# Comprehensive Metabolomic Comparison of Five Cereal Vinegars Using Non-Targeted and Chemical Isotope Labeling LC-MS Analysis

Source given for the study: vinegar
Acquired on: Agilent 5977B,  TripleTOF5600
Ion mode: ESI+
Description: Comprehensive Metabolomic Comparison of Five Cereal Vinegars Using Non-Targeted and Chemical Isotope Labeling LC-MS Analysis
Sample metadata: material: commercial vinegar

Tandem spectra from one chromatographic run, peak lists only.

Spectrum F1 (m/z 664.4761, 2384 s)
INTENSE [>40%] | 608.3876
MODERATE [10-40%] | 328.0901, 383.1437, 440.2061, 495.2506, 496.2420, 496.2648, 551.3211, 552.3176
FAINT [<10%] | 167.9219, 254.8213, 260.8057, 496.2939

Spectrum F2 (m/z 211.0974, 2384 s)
INTENSE [>40%] | 211.0955
MODERATE [10-40%] | 167.0662, 183.0768, 184.0842, 193.0648, 194.0688
FAINT [<10%] | 114.0379

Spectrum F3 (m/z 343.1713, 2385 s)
INTENSE [>40%] | 80.9454

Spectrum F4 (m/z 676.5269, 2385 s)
INTENSE [>40%] | 676.5157
MODERATE [10-40%] | 676.4346, 676.4736, 676.5403, 676.5753

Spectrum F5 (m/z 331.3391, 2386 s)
INTENSE [>40%] | 98.9845, 331.3398

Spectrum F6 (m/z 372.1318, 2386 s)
INTENSE [>40%] | 266.9968, 267.9995, 356.0618, 356.0792
MODERATE [10-40%] | 73.0480, 129.0521, 179.9693, 249.9888, 251.9626, 251.9761, 256.0581, 266.0249, 282.0437
FAINT [<10%] | 74.0472

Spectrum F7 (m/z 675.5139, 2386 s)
INTENSE [>40%] | 675.5120
FAINT [<10%] | 225.8808

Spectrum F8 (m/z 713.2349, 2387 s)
INTENSE [>40%] | 713.2509, 713.5426
MODERATE [10-40%] | 713.4690, 713.4966
FAINT [<10%] | 713.3809

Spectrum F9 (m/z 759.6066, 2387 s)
INTENSE [>40%] | 759.6085
MODERATE [10-40%] | 281.0441, 430.0857
FAINT [<10%] | 221.0896, 282.0650, 504.1166

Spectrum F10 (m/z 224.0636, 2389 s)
INTENSE [>40%] | 208.0322
MODERATE [10-40%] | 80.9477, 108.0364, 192.0033
FAINT [<10%] | 89.0604, 96.9401, 164.9732

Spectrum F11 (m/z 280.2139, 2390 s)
INTENSE [>40%] | 149.0238, 150.0250, 201.0423, 202.0485
MODERATE [10-40%] | 77.0405, 121.0276, 122.0287
FAINT [<10%] | 65.0382, 78.0448, 93.0348, 129.0592, 133.0195, 134.0273, 142.0744, 173.0513

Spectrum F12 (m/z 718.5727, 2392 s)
INTENSE [>40%] | 718.5624
MODERATE [10-40%] | 718.6044, 718.6512
FAINT [<10%] | 718.4696
